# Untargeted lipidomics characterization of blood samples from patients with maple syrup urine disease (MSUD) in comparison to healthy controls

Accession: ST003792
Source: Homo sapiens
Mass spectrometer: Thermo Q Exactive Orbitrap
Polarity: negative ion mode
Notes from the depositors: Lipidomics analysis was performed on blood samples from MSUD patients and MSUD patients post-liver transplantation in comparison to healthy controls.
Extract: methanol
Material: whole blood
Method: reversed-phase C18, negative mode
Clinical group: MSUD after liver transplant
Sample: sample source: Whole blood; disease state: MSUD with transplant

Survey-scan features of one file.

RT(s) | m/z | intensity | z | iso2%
227 | 835.6597 | 9.8e4 | 1 | -
227 | 862.7876 | 4.0e4 | - | -
227 | 935.7390 | 3.8e4 | - | -
227 | 767.6803 | 3.0e4 | - | -
227 | 355.2858 | 3.0e4 | - | -
227 | 295.2279 | 2.1e4 | - | -
227 | 905.6594 | 3.8e4 | 1 | -
227 | 799.6754 | 3.3e4 | - | -
227 | 426.3678 | 2.7e4 | - | -
228 | 937.7059 | 1.3e5 | 1 | -
228 | 964.7250 | 8.3e4 | - | -
228 | 961.7518 | 6.4e4 | 1 | -
228 | 911.7357 | 5.7e4 | - | -
228 | 424.1777 | 4.6e4 | - | -
228 | 650.1396 | 4.2e4 | - | -
228 | 397.1600 | 3.8e4 | - | -
228 | 1177.9044 | 2.6e4 | - | -
228 | 297.1352 | 2.4e4 | - | -
228 | 937.7512 | 1.2e5 | 1 | -
228 | 369.3012 | 7.0e4 | - | -
228 | 255.2456 | 4.1e4 | - | -
228 | 403.3250 | 2.7e4 | - | -
228 | 404.2670 | 2.6e4 | - | -
228 | 283.2808 | 2.4e4 | - | -
229 | 837.6759 | 8.9e4 | - | -
229 | 549.4232 | 2.8e4 | - | -
229 | 990.7390 | 2.7e4 | - | -
229 | 788.6736 | 2.4e4 | - | -
229 | 1165.9036 | 6.3e4 | 1 | -
229 | 965.7318 | 5.8e4 | - | -
229 | 368.3617 | 3.3e4 | - | -
230 | 939.7190 | 1.7e5 | - | -
230 | 963.7667 | 1.0e5 | 1 | -
230 | 966.7400 | 8.6e4 | 1 | -
230 | 1179.9202 | 5.7e4 | 1 | -
230 | 942.8479 | 5.4e4 | - | -
230 | 297.2798 | 3.7e4 | - | -
230 | 392.3087 | 3.5e4 | - | -
230 | 787.6739 | 7.6e4 | - | -
230 | 132.8666 | 5.5e4 | - | -
230 | 968.8656 | 5.4e4 | - | -
230 | 1205.9356 | 5.2e4 | - | -
230 | 1191.9211 | 4.9e4 | - | -
230 | 313.2386 | 3.7e4 | - | -
230 | 989.7823 | 3.6e4 | - | -
231 | 941.7320 | 1.7e5 | - | -
231 | 439.3794 | 5.6e4 | - | -
231 | 1134.8844 | 5.2e4 | 1 | -
231 | 295.1373 | 4.7e4 | - | -
231 | 457.3176 | 4.4e4 | - | -
231 | 764.5585 | 3.8e4 | - | -
231 | 134.8635 | 3.3e4 | - | -
231 | 137.0262 | 2.7e4 | - | -
231 | 159.9778 | 2.6e4 | - | -
231 | 866.7106 | 1.2e5 | 1 | -
231 | 965.7812 | 1.2e5 | 1 | -
231 | 968.7555 | 7.6e4 | 1 | -
231 | 461.3497 | 4.8e4 | - | -
231 | 890.7538 | 4.7e4 | - | -
231 | 481.4265 | 3.8e4 | - | -
231 | 991.7974 | 3.5e4 | - | -
232 | 944.8645 | 1.1e5 | 1 | -
232 | 970.8814 | 9.6e4 | 1 | -
232 | 1167.9196 | 9.6e4 | 1 | -
232 | 1181.9351 | 9.5e4 | 1 | -
232 | 1195.9496 | 7.8e4 | 1 | -
232 | 1193.9355 | 6.6e4 | 1 | -
232 | 290.9690 | 5.5e4 | - | -
232 | 255.2219 | 4.1e4 | - | -
232 | 470.2614 | 3.8e4 | - | -
232 | 325.1683 | 3.2e4 | - | -
232 | 261.0981 | 3.1e4 | - | -
232 | 398.3359 | 2.8e4 | - | -
232 | 207.0116 | 1.3e5 | - | -
232 | 273.0981 | 7.0e4 | - | -
232 | 243.1237 | 6.2e4 | - | -
232 | 203.0918 | 5.1e4 | - | -
232 | 236.0962 | 4.2e4 | - | -
232 | 359.1716 | 4.0e4 | - | -
232 | 551.0326 | 4.0e4 | - | -
232 | 441.2527 | 3.8e4 | - | -
232 | 695.5472 | 3.7e4 | - | -
232 | 325.2010 | 3.2e4 | - | -
232 | 403.1968 | 3.2e4 | - | -
232 | 317.1607 | 3.1e4 | - | -
232 | 379.2527 | 2.7e4 | - | -
232 | 200.0922 | 2.5e4 | - | -
232 | 227.0146 | 2.4e4 | - | -
233 | 183.0118 | 1.3e5 | - | -
233 | 337.2364 | 1.2e5 | - | -
233 | 263.9499 | 1.1e5 | - | -
233 | 231.0871 | 1.1e5 | - | -
233 | 299.1492 | 1.0e5 | - | -
233 | 285.2710 | 9.4e4 | - | -
233 | 425.3640 | 8.6e4 | - | -
233 | 139.0058 | 8.5e4 | - | -
233 | 221.0815 | 7.7e4 | - | -
233 | 201.1126 | 7.6e4 | - | -
233 | 339.3269 | 7.2e4 | - | -
233 | 259.1187 | 6.7e4 | - | -
